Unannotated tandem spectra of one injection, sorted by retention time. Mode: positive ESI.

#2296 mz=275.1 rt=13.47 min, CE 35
113.2 38
131.2 99
173.1 42
185.1 60
196.3 116
199.1 50
213.3 56
215.1 93
227.3 46
229.1 77
232.2 34
233.3 31
240.3 40
243.2 92
247.2 45
252.0 32
257.1 999
258.1 71
259.2 42
260.3 32
261.2 52
266.0 64

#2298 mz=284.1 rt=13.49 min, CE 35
152.1 999
265.3 36
266.3 53
267.0 169

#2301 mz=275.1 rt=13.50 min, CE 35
113.0 32
131.1 78
173.1 61
185.1 78
196.2 153
197.1 50
199.1 57
203.1 38
213.3 61
215.1 71
218.2 31
227.2 40
229.1 95
233.2 37
243.3 110
247.2 30
257.1 999
258.2 97
259.4 88
265.4 34
266.2 41

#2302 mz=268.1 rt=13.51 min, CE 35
89.0 180
136.0 230
194.1 45
197.0 125
215.0 53
224.1 42
226.5 39
227.2 54
232.4 82
233.1 565
239.3 44
240.2 44
244.9 42
249.4 53
250.9 999
253.2 60
268.2 60

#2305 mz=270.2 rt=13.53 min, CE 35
155.2 39
252.9 999
270.2 42

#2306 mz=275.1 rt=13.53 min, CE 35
131.1 96
173.1 57
185.1 65
196.1 155
197.1 42
201.1 34
211.1 36
213.4 86
215.1 59
229.1 85
231.1 40
233.2 33
240.3 44
243.3 102
247.1 49
257.1 999
258.2 60
259.2 45
260.2 45
261.3 56
266.1 100
275.1 35

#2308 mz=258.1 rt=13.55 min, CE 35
84.1 61
129.1 999
240.2 162

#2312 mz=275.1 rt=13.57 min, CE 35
131.2 147
173.0 74
185.0 34
187.1 31
196.1 101
197.1 31
199.2 35
213.3 73
215.2 78
227.3 33
229.2 66
233.2 32
243.3 70
257.1 999
258.2 93
260.2 51
265.8 33

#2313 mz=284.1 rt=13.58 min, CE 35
104.9 135
152.1 263
163.0 65
169.1 46
180.2 36
238.2 40
265.6 38
266.3 139
266.9 999

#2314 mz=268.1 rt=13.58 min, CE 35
89.0 224
136.1 195
163.0 32
197.1 131
214.6 38
215.3 54
224.2 63
227.1 66
232.8 756
239.3 39
245.0 33
249.5 84
250.8 999
259.0 41
268.2 43

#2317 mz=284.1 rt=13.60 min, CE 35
104.9 183
152.1 268
162.9 53
169.1 55
180.0 59
231.1 33
238.1 38
239.2 53
249.1 32
265.2 46
266.3 260
266.9 999
269.3 32

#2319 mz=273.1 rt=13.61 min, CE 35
140.1 165
140.9 106
157.3 113
185.2 454
187.1 93
199.0 86
213.2 130
214.2 138
227.0 491
228.3 125
229.2 83
231.3 140
232.1 312
243.2 95
245.0 324
255.1 999
256.1 99
257.2 133
258.3 83
259.3 88
263.9 217
264.7 85

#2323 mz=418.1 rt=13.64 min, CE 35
134.1 60
152.1 125
170.2 259
332.2 282
338.3 80
356.3 419
374.3 999
400.2 553

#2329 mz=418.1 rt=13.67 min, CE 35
134.2 53
152.1 133
170.1 241
332.2 301
338.3 83
356.2 424
374.2 999
400.2 566

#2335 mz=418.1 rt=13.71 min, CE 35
134.2 64
152.1 134
170.2 237
332.2 276
338.3 83
356.3 428
374.3 999
400.2 571

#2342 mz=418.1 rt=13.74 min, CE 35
134.1 47
152.1 132
170.2 235
332.2 310
338.3 84
356.2 426
374.3 999
400.2 559

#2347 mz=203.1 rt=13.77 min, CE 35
157.1 999
185.2 36

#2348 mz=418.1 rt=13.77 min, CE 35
134.1 52
152.1 150
170.1 242
332.2 305
338.3 86
356.2 441
374.3 999
400.3 599

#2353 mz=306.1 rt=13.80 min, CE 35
144.0 999

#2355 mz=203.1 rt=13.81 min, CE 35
157.1 999
185.2 35

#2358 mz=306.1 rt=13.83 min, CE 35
144.1 999
145.0 81

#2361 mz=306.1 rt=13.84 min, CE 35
144.0 871
145.1 999
164.1 341

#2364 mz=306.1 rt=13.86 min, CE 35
144.1 999
145.1 65

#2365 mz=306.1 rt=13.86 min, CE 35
144.1 999
145.1 954
164.1 339

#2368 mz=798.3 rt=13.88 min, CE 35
320.0 444
407.3 106
408.3 190
474.9 197
534.1 99
554.8 302
576.6 952
666.9 575
669.3 297
699.8 140
706.3 155
719.4 518
721.3 90
735.0 198
736.3 572
754.3 131
756.3 730
767.9 920
771.3 82
780.3 281
781.2 999
789.5 148

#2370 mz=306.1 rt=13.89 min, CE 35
144.0 999
145.1 58

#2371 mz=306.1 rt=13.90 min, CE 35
144.0 975
145.0 999
164.1 378

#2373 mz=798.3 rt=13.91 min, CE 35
423.4 225
431.1 88
483.9 78
515.8 291
534.1 261
541.2 60
601.0 151
613.2 321
618.2 143
619.5 363
635.4 380
636.6 414
650.3 88
678.7 130
712.4 271
713.3 280
751.1 173
754.1 173
766.3 49
770.5 999
776.7 381

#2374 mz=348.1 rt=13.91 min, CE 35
123.1 187
151.0 260
169.1 999
180.1 114
186.1 94
235.1 31
329.4 31
330.3 95
331.1 54

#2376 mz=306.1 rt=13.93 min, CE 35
144.0 999
145.0 58

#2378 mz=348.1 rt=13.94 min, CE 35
123.1 175
151.0 254
169.0 999
180.1 116
186.1 85
235.2 34
312.1 37
330.2 162
331.0 60

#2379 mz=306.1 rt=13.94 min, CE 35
144.1 999
145.1 928
164.1 337
261.1 97
289.1 129
298.6 43

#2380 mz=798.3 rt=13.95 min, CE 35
369.3 106
462.3 94
478.4 228
499.4 264
518.3 192
617.5 149
618.1 409
635.5 375
636.4 136
667.0 269
688.5 109
703.1 180
766.2 173
768.4 72
780.2 999

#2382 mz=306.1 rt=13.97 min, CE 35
144.0 999
145.1 60

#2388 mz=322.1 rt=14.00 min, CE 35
142.0 59
143.2 35
144.2 52
160.1 999
161.1 121
180.1 33
303.1 47
304.3 94
305.2 53

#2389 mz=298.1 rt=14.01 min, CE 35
101.0 199
119.0 999
136.0 247
180.1 541
227.1 53
239.2 993
241.3 70
252.1 92
253.1 63
254.1 56
255.4 89
257.1 60
263.1 341
269.4 75
275.1 51
279.4 76
280.4 540
281.2 298
283.3 51
288.8 63
289.5 55
298.4 51

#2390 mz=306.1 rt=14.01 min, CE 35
144.0 999
288.1 36

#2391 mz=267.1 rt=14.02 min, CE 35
105.0 261
124.2 204
151.2 137
206.9 153
210.3 109
211.2 111
221.3 202
224.2 234
225.1 234
226.0 108
231.1 150
237.2 116
238.3 207
239.3 198
246.9 309
248.5 166
249.2 999
250.3 140
251.3 120
252.2 133
258.3 536
264.9 118

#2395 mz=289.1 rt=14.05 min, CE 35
167.1 58
168.2 51
171.2 166
185.2 63
187.2 51
203.3 132
229.2 42
231.0 41
239.3 34
243.2 80
245.3 50
246.2 45
247.3 48
248.2 36
259.0 59
260.2 51
270.3 999
271.3 937
272.2 78
273.2 73
280.2 115

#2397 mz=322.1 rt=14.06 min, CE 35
142.2 51
144.1 48
160.1 999
193.1 87
198.1 57
220.1 179
244.1 80
262.0 106
275.9 71
286.2 33
304.1 187
305.1 79

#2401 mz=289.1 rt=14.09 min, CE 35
127.0 60
143.0 44
167.1 58
171.2 137
185.1 187
203.2 52
213.1 33
217.1 33
243.2 68
245.2 80
246.5 57
247.3 42
253.1 79
260.1 30
261.3 37
266.0 46
270.3 999
271.2 818
272.2 54
273.3 40
275.3 31

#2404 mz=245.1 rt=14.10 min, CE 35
113.1 113
128.2 149
143.0 120
157.1 101
175.2 143
183.2 109
185.2 106
186.3 96
187.1 89
191.5 120
193.6 261
202.4 85
205.4 91
208.9 119
214.7 312
217.2 184
226.3 146
227.2 999
228.1 457
230.1 118
231.2 113
236.4 118

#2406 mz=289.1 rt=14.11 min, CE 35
167.2 81
171.2 184
185.2 56
191.1 55
202.1 37
225.2 39
229.1 43
237.4 36
242.3 74
243.4 83
244.7 56
247.1 62
248.2 43
258.5 37
260.5 46
268.8 50
270.2 999
271.2 463
272.2 163
273.1 101
274.4 50
279.2 69

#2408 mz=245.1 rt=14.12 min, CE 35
113.2 65
115.2 79
132.1 58
171.1 90
172.9 77
175.3 135
184.7 185
185.4 216
193.2 71
194.1 65
199.2 89
201.1 87
203.1 75
205.2 103
209.2 76
214.7 371
216.1 48
217.2 95
227.1 999
228.1 275
231.2 62
236.2 69

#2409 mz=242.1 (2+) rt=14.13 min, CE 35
182.1 46
191.1 346
203.1 73
212.1 999
221.1 48

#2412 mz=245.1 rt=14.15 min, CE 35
145.2 79
163.2 95
178.1 82
184.2 57
185.2 68
192.9 513
193.8 91
198.1 117
199.1 133
201.4 75
202.9 89
204.1 99
214.0 999
214.7 66
216.1 184
222.2 78
223.2 71
224.7 89
226.2 290
227.2 412
228.2 281
229.2 68

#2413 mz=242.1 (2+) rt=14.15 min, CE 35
161.2 32
182.0 36
191.1 315
203.1 56
212.1 999
221.0 58

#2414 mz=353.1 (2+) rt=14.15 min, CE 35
242.3 999

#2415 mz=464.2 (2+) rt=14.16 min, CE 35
242.1 99
353.2 999

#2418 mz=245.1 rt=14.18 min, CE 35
134.0 114
168.3 78
175.4 138
183.4 82
185.2 192
186.0 132
192.4 165
193.1 522
198.1 140
200.0 114
201.1 122
203.1 110
213.5 382
214.2 999
215.1 108
216.2 205
222.3 75
223.4 158
224.5 77
226.2 278
227.2 782
228.2 247

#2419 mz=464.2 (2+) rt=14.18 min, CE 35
242.2 89
353.1 999

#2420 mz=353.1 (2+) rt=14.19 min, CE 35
242.3 999

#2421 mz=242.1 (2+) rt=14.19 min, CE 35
182.0 46
191.2 312
203.1 52
212.1 999
221.2 54

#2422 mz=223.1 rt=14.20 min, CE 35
145.0 167
162.9 999
205.0 48

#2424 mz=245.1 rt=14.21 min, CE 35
134.1 134
175.3 141
184.1 114
185.2 162
186.3 80
193.0 476
193.7 119
198.0 178
199.1 144
200.1 83
201.1 87
205.0 131
213.2 258
214.2 999
215.2 96
216.2 266
225.5 120
226.3 421
227.1 617
228.2 240
229.3 119
237.1 88

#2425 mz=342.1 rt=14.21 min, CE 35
180.1 999

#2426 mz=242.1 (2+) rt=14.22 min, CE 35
191.1 216
203.2 44
212.1 999
221.0 45

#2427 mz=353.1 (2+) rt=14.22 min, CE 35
242.1 999
329.0 40

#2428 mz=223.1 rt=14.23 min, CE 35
145.0 133
163.0 999
182.1 36
205.1 103
207.1 57

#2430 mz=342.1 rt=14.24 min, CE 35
180.1 999
181.1 45

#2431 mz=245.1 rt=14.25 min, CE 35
114.8 77
116.2 93
175.1 160
185.0 221
187.1 104
193.9 123
199.1 203
201.2 155
202.1 226
203.0 171
207.6 70
214.5 205
215.9 81
217.2 209
222.8 80
227.1 999
228.1 430
230.1 96
231.1 84
235.4 211
236.2 238
239.0 92

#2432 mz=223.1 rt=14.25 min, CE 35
145.1 165
162.9 999
177.2 42
182.1 91
195.1 74
205.1 154
207.1 90
214.2 32

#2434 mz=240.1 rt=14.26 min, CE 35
163.0 56
183.2 45
194.1 144
195.1 557
199.0 56
211.3 32
212.2 39
222.3 391
223.1 999
230.9 103

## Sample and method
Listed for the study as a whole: Medicago truncatula, blank sample
Instrument: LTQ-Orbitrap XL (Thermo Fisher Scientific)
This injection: organism: Medicago truncatula; cultivar: Jemalong A17; tissue: shoot
Title: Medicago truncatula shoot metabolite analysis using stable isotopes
